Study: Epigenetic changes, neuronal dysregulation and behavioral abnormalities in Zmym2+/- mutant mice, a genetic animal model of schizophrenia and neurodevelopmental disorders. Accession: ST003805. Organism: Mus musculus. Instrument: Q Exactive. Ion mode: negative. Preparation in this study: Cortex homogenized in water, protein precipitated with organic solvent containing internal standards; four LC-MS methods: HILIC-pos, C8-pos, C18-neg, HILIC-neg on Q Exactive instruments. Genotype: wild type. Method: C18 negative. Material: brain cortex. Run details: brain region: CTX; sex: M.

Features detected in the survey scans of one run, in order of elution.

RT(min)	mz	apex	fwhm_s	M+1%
10.60	257.212	5.9e5	4	17
10.60	279.196	2.1e6	3	18
10.60	112.986	1.1e6	2	-
10.60	140.986	4.2e5	5	-
10.61	117.929	7.8e5	5	-
10.62	485.144	6.3e5	3	28
10.65	538.314	1.9e6	3	26
10.66	114.934	3.5e5	8	-
10.66	112.986	1.1e6	2	-
10.66	122.976	8.2e5	1	-
10.68	112.985	1.0e6	1	-
10.69	98.956	4.1e5	2	-
10.69	117.929	7.7e5	2	-
10.69	121.999	4.7e5	4	-
10.70	88.988	3.9e5	7	-
10.72	315.253	1.1e6	3	19
10.73	118.918	1.1e6	14	-
10.73	117.929	7.7e5	2	-
10.73	140.986	3.9e5	5	-
10.76	122.976	9.0e5	3	-
10.77	140.986	3.8e5	1	-
10.78	88.988	3.5e5	3	-
10.81	122.976	8.5e5	3	3
10.81	140.986	3.8e5	3	-
10.83	118.918	1.2e6	3	-
10.83	117.929	8.2e5	7	-
10.85	285.207	1.5e6	3	16
10.86	112.986	1.1e6	2	-
10.86	98.956	4.4e5	100	-
10.86	140.986	3.6e5	2	-
10.86	255.196	3.4e5	3	17
10.87	112.985	1.1e6	2	-
10.88	122.976	8.9e5	3	-
10.89	118.918	1.1e6	2	-
10.89	564.329	5.6e5	3	30
10.90	526.313	4.9e5	3	33
10.90	609.254	3.5e5	3	-
10.91	89.024	1.1e6	11	-
10.91	112.985	1.1e6	1	-
10.91	122.976	1.0e6	5	-
10.91	592.264	8.6e5	3	29
10.91	121.999	5.6e5	18	-
10.91	171.139	4.1e5	4	12
10.91	140.986	3.8e5	2	-
10.91	138.970	3.4e5	143	-
10.91	568.265	5.2e5	4	29
10.92	277.180	2.0e6	3	19
10.92	315.253	4.3e5	4	26
10.93	140.986	3.7e5	2	-
10.93	112.986	1.2e6	7	-
10.93	391.285	4.4e5	3	28
10.93	524.297	4.0e5	7	-
10.95	612.329	2.7e6	3	34
10.96	605.319	5.6e5	3	29
10.96	656.317	3.4e5	3	34
10.96	117.929	7.7e5	5	-
10.97	279.160	3.3e5	4	19
10.99	117.929	8.0e5	2	-
11.00	140.986	3.6e5	4	-
11.01	122.976	8.7e5	3	-
11.01	315.254	1.0e6	3	19
11.05	112.985	1.0e6	4	-
11.05	118.918	1.2e6	6	-
11.06	117.929	8.5e5	4	-
11.06	476.277	1.2e6	4	28
11.06	121.999	5.2e5	5	6
11.08	117.929	8.2e5	3	8
11.08	644.226	5.5e5	3	30
11.08	582.235	4.0e5	3	28
11.08	609.254	1.3e6	3	33
11.08	622.244	1.2e6	3	30
11.08	122.976	9.2e5	5	-
11.08	624.202	6.2e5	3	43
11.08	318.011	5.1e5	6	38
11.08	660.252	4.9e5	3	43
11.08	152.986	3.3e5	29	-
11.09	637.029	3.2e5	5	38
11.09	140.986	3.8e5	6	-
11.10	568.264	1.4e6	3	-
11.10	585.254	5.4e5	3	-
11.10	598.244	5.3e5	3	31
11.10	636.253	3.8e5	5	32
11.10	114.934	3.6e5	26	-
11.10	89.024	1.1e6	6	-
11.11	569.268	4.5e5	3	-
11.13	564.329	2.3e6	4	27
11.13	122.976	9.6e5	3	-
11.13	629.319	8.3e5	3	37
11.13	680.317	4.3e5	3	42
11.13	602.301	3.3e5	3	31
11.13	664.291	3.3e5	3	31
11.13	626.345	3.2e5	3	34
11.15	602.345	3.9e5	3	34
11.16	605.319	1.1e6	3	32
11.16	656.317	7.0e5	4	31
11.16	528.308	4.2e5	3	25
11.16	640.291	4.2e5	3	35
11.16	112.985	1.1e6	4	-
11.16	578.301	4.4e5	3	28
11.17	118.918	1.5e6	6	-
